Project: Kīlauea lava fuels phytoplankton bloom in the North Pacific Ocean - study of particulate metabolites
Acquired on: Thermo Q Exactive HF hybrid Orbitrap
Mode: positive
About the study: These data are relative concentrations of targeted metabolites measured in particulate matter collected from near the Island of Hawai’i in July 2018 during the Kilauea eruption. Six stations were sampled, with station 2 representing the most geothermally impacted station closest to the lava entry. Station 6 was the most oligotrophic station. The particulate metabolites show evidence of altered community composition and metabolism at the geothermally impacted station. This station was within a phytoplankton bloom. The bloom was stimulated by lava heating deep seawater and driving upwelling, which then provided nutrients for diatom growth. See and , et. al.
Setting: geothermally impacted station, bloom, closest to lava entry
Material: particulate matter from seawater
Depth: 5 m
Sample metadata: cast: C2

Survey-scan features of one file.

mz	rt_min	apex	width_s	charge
110.5206	9.70	3.8e5	98	-
110.5189	9.70	2.5e5	96	-
94.5460	9.70	2.0e5	5	-
90.0088	9.70	4.8e4	5	-
184.9330	9.70	4.1e4	40	-
184.9855	9.70	8.7e4	42	-
99.0141	9.70	6.6e4	4	-
307.1904	9.70	6.2e4	3	-
102.0257	9.70	5.3e4	30	-
337.8568	9.70	5.1e4	99	-
264.9646	9.70	3.8e4	68	-
222.5810	9.71	6.6e4	4	-
233.1899	9.71	5.6e4	6	-
273.1848	9.71	5.3e4	4	-
111.0209	9.72	7.8e5	2	-
282.2063	9.72	4.3e4	3	-
129.5357	9.72	4.3e4	53	-
149.0233	9.73	2.4e5	15	-
95.0496	9.73	1.4e5	3	-
173.9597	9.73	5.6e4	88	-
131.0350	9.73	5.0e4	4	-
94.5461	9.73	1.8e5	5	-
325.2009	9.74	7.1e4	3	-
111.5222	9.74	1.1e5	51	-
214.2530	9.75	7.3e4	4	-
111.0235	9.75	5.8e4	4	-
149.0597	9.76	9.6e4	5	-
90.0088	9.76	5.1e4	3	-
337.1046	9.76	3.8e4	3	-
332.3159	9.77	4.7e4	3	-
312.2169	9.77	5.8e4	6	-
169.0087	9.78	6.0e4	4	-
110.0291	9.78	3.9e4	11	-
141.9835	9.78	1.0e5	28	-
222.5816	9.79	6.4e4	8	-
102.0425	9.79	5.7e4	8	-
111.0206	9.79	8.9e5	2	-
95.0496	9.79	1.4e5	3	-
293.2111	9.80	3.8e5	3	1
230.2479	9.80	1.1e5	4	-
214.9861	9.80	1.0e5	93	-
185.9646	9.80	8.2e4	40	-
226.9911	9.80	7.3e4	14	-
132.0352	9.80	7.1e4	12	-
199.9879	9.81	7.9e5	14	-
111.5377	9.81	4.1e4	5	-
94.5464	9.82	2.0e5	8	-
466.3164	9.83	4.0e4	3	-
295.1903	9.84	2.1e5	3	1
99.0140	9.84	6.0e4	8	-
169.0087	9.84	5.5e4	7	-
90.0087	9.84	5.2e4	4	-
249.1849	9.84	3.9e4	9	-
152.9949	9.84	6.3e5	302	-
138.9954	9.84	3.0e5	210	-
95.0496	9.84	1.5e5	7	-
170.9609	9.84	7.7e4	94	-
265.2162	9.84	3.7e4	3	-
535.8384	9.85	4.0e4	4	-
90.0088	9.86	5.7e4	2	-
111.5377	9.86	4.3e4	12	-
280.1907	9.88	1.7e5	3	1
325.8800	9.89	1.3e5	286	-
113.0170	9.89	7.5e4	56	-
285.9837	9.89	5.9e4	9	-
90.0088	9.89	5.0e4	2	-
94.5460	9.89	1.7e5	5	-
153.0110	9.89	7.0e4	202	-
131.9298	9.89	4.2e4	74	-
311.1852	9.92	4.4e4	3	-
293.1747	9.92	8.8e4	3	-
200.2008	9.92	4.0e4	4	-
90.5074	9.93	6.0e4	8	-
275.1641	9.93	3.9e4	2	-
99.0138	9.94	4.8e4	2	-
244.9573	9.95	1.9e5	54	-
197.0201	9.95	1.2e5	109	-
327.8770	9.95	4.7e4	79	-
133.5300	9.95	4.4e4	55	-
109.5219	9.96	4.5e5	91	-
108.0232	9.96	1.6e5	56	-
323.8832	9.96	1.4e5	292	-
349.2139	9.96	1.2e5	5	1
246.9543	9.96	1.1e5	6	-
209.0766	9.96	1.0e5	14	-
111.5222	9.96	1.0e5	15	-
254.9860	9.96	5.3e4	43	-
188.5633	9.96	2.2e5	3	-
95.0496	9.96	1.9e5	2	-
214.9831	9.96	5.3e4	58	-
211.0038	9.96	3.9e4	100	-
102.0916	9.97	7.8e4	3	-
274.0895	9.98	4.0e4	18	-
102.5328	9.98	3.8e5	476	-
188.5633	9.98	2.1e5	1	2
295.1903	9.98	1.0e5	3	-
277.1797	9.99	8.9e4	3	-
366.2405	9.99	1.3e5	4	1
190.0581	9.99	4.3e4	9	-
142.0038	9.99	3.7e4	21	-
